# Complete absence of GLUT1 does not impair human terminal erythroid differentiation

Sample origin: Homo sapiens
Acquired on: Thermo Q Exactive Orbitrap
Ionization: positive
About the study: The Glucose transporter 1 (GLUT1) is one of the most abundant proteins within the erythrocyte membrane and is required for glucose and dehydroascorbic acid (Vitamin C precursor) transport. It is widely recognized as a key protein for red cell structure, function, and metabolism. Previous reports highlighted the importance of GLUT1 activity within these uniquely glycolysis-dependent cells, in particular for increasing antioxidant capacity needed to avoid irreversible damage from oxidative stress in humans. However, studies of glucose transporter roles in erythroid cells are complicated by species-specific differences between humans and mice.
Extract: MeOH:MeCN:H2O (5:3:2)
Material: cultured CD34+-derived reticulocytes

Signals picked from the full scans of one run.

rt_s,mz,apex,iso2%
153,664.4584,9.5e3,-
153,315.1671,8.3e3,-
153,428.3728,6.3e3,-
153,755.5751,6.2e3,-
153,604.3106,3.0e4,-
154,552.3288,4.7e4,-
154,646.2772,1.5e4,-
154,574.3105,1.5e4,-
154,454.2922,1.6e5,-
154,319.2838,1.1e5,-
154,476.2742,5.6e4,-
154,684.2015,1.8e4,50
154,498.2559,1.8e4,-
154,383.3303,1.6e4,-
154,224.1278,1.4e4,-
154,746.5669,1.4e4,-
154,799.5413,9.5e3,-
154,144.1018,7.7e3,-
154,731.5758,7.1e3,-
155,297.2396,1.2e5,-
155,184.0579,1.1e5,-
155,275.2577,7.8e4,-
155,363.2977,7.8e4,-
155,352.3204,5.6e4,-
155,374.3024,4.9e4,-
155,311.1259,3.1e4,-
155,320.3155,1.4e4,-
155,844.6169,6.7e3,-
155,876.5662,6.3e3,-
155,85.0403,2.6e5,-
155,81.0454,2.4e5,-
155,341.3158,1.3e5,-
155,85.0767,1.3e5,-
155,111.5218,9.5e3,-
155,397.3784,8.4e3,-
155,639.2152,8.4e3,-
155,257.1676,7.3e3,-
155,790.5671,7.2e3,-
156,563.2645,1.9e5,8
156,73.0656,1.0e5,-
156,439.2302,2.1e4,-
156,585.2461,2.1e4,-
156,638.2144,1.0e4,-
156,300.2893,4.1e4,-
156,702.5364,1.7e4,-
156,578.3446,1.1e4,-
156,766.5707,8.0e3,-
157,90.9772,2.0e5,-
157,658.5091,3.7e4,-
157,480.3078,3.2e4,-
157,110.5220,2.2e4,-
157,619.4379,1.1e4,-
157,77.9995,7.3e3,-
157,757.6206,6.5e3,-
157,614.4829,6.3e4,-
158,570.4568,7.9e4,8
158,390.3127,2.4e4,-
158,412.2945,2.4e4,-
158,87.0923,8.6e4,-
158,82.9456,6.8e4,-
158,97.0765,5.7e4,-
158,95.0609,4.3e4,-
158,326.3049,4.0e4,-
158,128.1183,3.4e4,-
158,110.5220,2.4e4,-
158,575.4122,1.5e4,-
158,167.1290,1.1e4,-
158,140.1181,1.1e4,-
158,117.0661,9.3e3,-
158,148.9352,9.1e3,-
158,379.3313,7.8e3,-
159,85.0767,2.1e5,-
159,99.0558,1.9e5,-
159,72.0690,9.8e4,-
159,98.0718,5.9e4,-
159,452.5183,2.3e4,-
159,96.0687,1.5e4,-
159,283.0694,7.9e3,-
159,482.4044,2.5e5,6
159,443.3336,2.2e5,-
159,526.4307,1.7e5,-
159,487.3598,6.6e4,-
159,116.1436,2.7e4,-
159,531.3863,2.6e4,-
159,421.3515,2.2e4,-
159,466.4097,2.1e4,-
159,313.1541,1.5e4,-
159,239.1486,1.5e4,-
159,510.4358,1.1e4,-
159,383.2748,8.6e3,-
159,203.9334,6.4e3,-
160,195.1225,6.2e4,-
160,425.2868,1.9e4,-
160,224.9878,1.1e4,-
160,119.0898,8.8e3,-
160,241.1407,7.7e3,-
160,151.0963,1.4e5,-
160,237.1118,1.5e4,-
161,355.0692,2.5e5,16
161,575.1041,2.5e5,37
161,399.3075,1.8e5,-
161,519.1380,1.5e5,29
161,377.3255,1.2e5,-
161,311.2551,1.0e5,-
161,248.0585,6.1e4,-
161,224.0628,5.9e4,-
161,281.0509,5.8e4,-
161,422.3832,5.0e4,-
161,445.1191,4.9e4,-
161,315.0924,3.8e4,-
161,225.0601,3.7e4,-
161,107.0706,3.2e4,-
161,149.0447,2.9e4,-
161,334.3308,2.1e4,-
161,298.0812,1.9e4,-
161,544.3391,1.6e4,-
161,299.0785,1.4e4,-
161,89.0603,1.3e4,-
161,299.0613,1.2e4,-
161,277.9097,7.4e3,-
161,80.9485,1.8e5,-
161,297.0819,9.1e4,-
161,89.5073,7.5e4,-
161,378.3571,5.7e4,-
161,190.0711,2.5e4,-
161,308.0251,2.0e4,-
161,408.3308,1.6e4,-
161,199.0938,9.4e3,-
161,232.8963,8.4e3,-
161,132.1019,6.3e3,-
162,355.2812,2.4e5,-
162,350.3259,1.9e5,-
162,333.2993,9.4e4,-
162,532.3391,4.7e4,-
162,560.3339,2.7e4,-
162,580.3599,1.7e4,-
162,520.3388,1.7e4,-
162,427.3886,1.6e4,-
162,841.5269,1.4e4,-
162,812.5136,1.3e4,-
162,404.2532,1.2e4,-
162,344.0583,1.2e4,-
162,449.3707,1.0e4,-
162,802.5681,7.5e3,-
162,148.0967,6.5e3,-
162,735.4430,4.2e4,-
162,790.5327,4.1e4,-
162,382.2712,3.3e4,-
162,184.8887,3.1e4,-
162,730.4879,2.9e4,-
162,289.2732,2.5e4,-
162,312.2584,1.7e4,-
162,364.3050,1.5e4,-
162,306.2996,1.0e4,-
162,731.5754,8.7e3,-
162,685.2022,8.1e3,-
163,438.2972,4.9e4,-
163,340.3568,2.3e4,-
163,575.4774,2.1e4,-
163,82.0488,1.7e4,-
163,206.8937,1.3e4,-
163,460.2792,1.7e4,-
163,597.4594,8.4e3,-
163,257.1675,7.4e3,-
163,267.1563,7.2e3,-
163,221.9937,7.2e3,-
163,241.2033,6.9e3,-
163,115.5739,6.5e3,-
164,178.9904,2.2e4,-
164,431.3513,1.1e4,-
164,222.1122,1.1e4,-
164,100.0636,2.1e5,-
164,140.0817,1.7e5,-
164,72.0690,1.3e5,-
164,179.0925,1.2e5,-
164,163.0977,7.3e4,-
164,123.0791,5.0e4,-
164,82.0532,4.4e4,-
164,353.2655,2.2e4,-
164,121.0636,1.3e4,-
164,354.3358,1.3e4,-
164,111.5221,1.1e4,-
164,376.3181,9.5e3,-
164,84.0451,8.4e3,-
164,206.0666,7.5e3,-
164,117.1388,6.8e3,-
164,403.2412,6.5e3,-
164,837.6081,6.5e3,-
165,182.9617,3.8e4,-
165,200.9721,1.4e4,-
165,814.6856,1.0e4,-
165,837.6812,7.8e3,-
165,757.6205,7.2e3,-
165,859.5858,6.2e3,-
165,560.5005,5.3e4,-
165,791.5365,1.9e4,-
165,343.1309,1.9e4,-
165,520.5082,1.9e4,-
165,782.6013,1.5e4,-
165,736.5750,1.2e4,-
